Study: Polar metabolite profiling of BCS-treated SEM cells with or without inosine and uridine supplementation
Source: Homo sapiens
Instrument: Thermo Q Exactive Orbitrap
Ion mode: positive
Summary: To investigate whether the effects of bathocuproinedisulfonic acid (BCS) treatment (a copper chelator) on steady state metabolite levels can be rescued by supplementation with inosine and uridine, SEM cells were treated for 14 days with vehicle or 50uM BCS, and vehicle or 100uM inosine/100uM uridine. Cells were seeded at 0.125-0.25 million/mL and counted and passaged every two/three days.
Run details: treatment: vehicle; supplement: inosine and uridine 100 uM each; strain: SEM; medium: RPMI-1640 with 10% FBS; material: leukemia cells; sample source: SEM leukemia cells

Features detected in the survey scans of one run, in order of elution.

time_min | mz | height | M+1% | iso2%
9.49 | 680.479 | 1.5e5 | - | -
9.49 | 245.194 | 1.4e5 | - | -
9.49 | 165.131 | 1.4e5 | - | -
9.49 | 129.102 | 1.3e5 | - | -
9.49 | 426.068 | 1.1e5 | - | -
9.49 | 250.056 | 9.2e4 | - | -
9.49 | 182.081 | 9.2e4 | - | -
9.49 | 308.069 | 8.4e4 | - | -
9.49 | 194.066 | 8.3e4 | - | -
9.51 | 449.034 | 2.1e5 | - | -
9.51 | 128.143 | 1.0e5 | - | -
9.51 | 526.432 | 8.9e4 | - | -
9.53 | 232.014 | 3.9e5 | - | -
9.53 | 368.082 | 2.9e5 | - | -
9.53 | 384.076 | 2.7e5 | - | -
9.53 | 292.113 | 2.0e5 | - | -
9.53 | 364.056 | 1.9e5 | - | -
9.53 | 478.083 | 1.6e5 | - | -
9.53 | 265.111 | 1.5e5 | - | -
9.53 | 814.629 | 1.1e5 | - | -
9.53 | 256.175 | 1.1e5 | - | -
9.53 | 388.087 | 8.0e4 | - | -
9.55 | 184.005 | 4.2e5 | - | -
9.55 | 184.138 | 3.4e5 | - | -
9.55 | 138.091 | 8.2e4 | - | -
9.55 | 324.059 | 8.2e4 | - | -
9.55 | 237.164 | 7.9e4 | - | -
9.57 | 236.076 | 3.6e5 | - | -
9.57 | 391.086 | 1.7e5 | - | -
9.57 | 209.003 | 1.7e5 | - | -
9.57 | 184.089 | 1.3e5 | - | -
9.57 | 163.112 | 8.8e4 | - | -
9.57 | 410.129 | 7.5e4 | - | -
9.57 | 430.119 | 6.6e4 | - | -
9.59 | 246.061 | 1.7e5 | - | -
9.59 | 429.063 | 1.1e5 | - | -
9.59 | 243.026 | 9.9e4 | - | -
9.61 | 338.076 | 2.8e5 | - | -
9.61 | 184.049 | 2.1e5 | - | -
9.61 | 357.055 | 1.8e5 | - | -
9.63 | 283.018 | 1.0e5 | - | -
9.63 | 283.175 | 8.4e4 | - | -
9.65 | 335.073 | 7.5e5 | 10 | -
9.65 | 433.095 | 2.5e5 | - | -
9.65 | 248.087 | 2.3e5 | - | -
9.65 | 408.113 | 1.3e5 | - | -
9.65 | 548.504 | 8.5e4 | - | -
9.65 | 228.050 | 8.3e4 | - | -
9.65 | 344.227 | 7.9e4 | - | -
9.67 | 303.068 | 1.8e5 | - | -
9.67 | 116.034 | 1.0e5 | - | -
9.67 | 166.086 | 8.5e4 | - | -
9.67 | 189.196 | 8.1e4 | - | -
9.67 | 458.307 | 7.9e4 | - | -
9.67 | 144.138 | 6.5e4 | - | -
9.68 | 290.145 | 1.8e5 | - | -
9.68 | 506.257 | 9.0e4 | - | -
9.68 | 413.021 | 8.5e4 | - | -
9.68 | 188.128 | 7.7e4 | - | -
9.68 | 377.071 | 6.8e4 | - | -
9.68 | 211.024 | 6.1e4 | - | -
9.70 | 158.154 | 5.1e5 | - | -
9.70 | 444.379 | 3.8e5 | 29 | -
9.70 | 390.063 | 1.9e5 | - | -
9.70 | 263.049 | 1.3e5 | - | -
9.70 | 200.164 | 9.2e4 | - | -
9.70 | 758.567 | 7.7e4 | - | -
9.72 | 447.074 | 2.4e5 | - | -
9.72 | 868.138 | 1.2e5 | - | -
9.72 | 302.243 | 9.5e4 | - | -
9.72 | 129.066 | 8.0e4 | - | -
9.72 | 230.175 | 7.9e4 | - | -
9.72 | 570.457 | 7.7e4 | - | -
9.72 | 144.029 | 5.4e4 | - | -
9.74 | 263.054 | 1.5e5 | - | -
9.74 | 433.331 | 8.2e4 | - | -
9.74 | 518.257 | 6.9e4 | - | -
9.74 | 248.124 | 6.3e4 | - | -
9.76 | 127.050 | 7.8e4 | - | -
9.76 | 400.305 | 6.8e4 | - | -
9.76 | 298.039 | 6.1e4 | - | -
9.76 | 189.051 | 5.8e4 | - | -
9.78 | 431.079 | 1.8e5 | - | -
9.78 | 421.075 | 1.0e5 | - | -
9.78 | 422.338 | 8.2e4 | - | -
9.78 | 242.175 | 6.5e4 | - | -
9.78 | 449.337 | 6.2e4 | - | -
9.80 | 232.043 | 9.6e5 | - | -
9.80 | 319.063 | 7.0e5 | 10 | -
9.80 | 214.032 | 3.6e5 | - | -
9.80 | 442.100 | 2.8e5 | - | -
9.80 | 262.139 | 1.3e5 | - | -
9.80 | 318.051 | 9.1e4 | - | -
9.80 | 81.045 | 8.5e4 | - | -
9.80 | 176.103 | 7.9e4 | - | -
9.80 | 403.064 | 7.8e4 | - | -
9.80 | 244.066 | 7.6e4 | - | -
9.80 | 121.069 | 6.3e4 | - | -
9.80 | 294.116 | 6.2e4 | - | -
9.80 | 349.075 | 5.6e4 | - | -
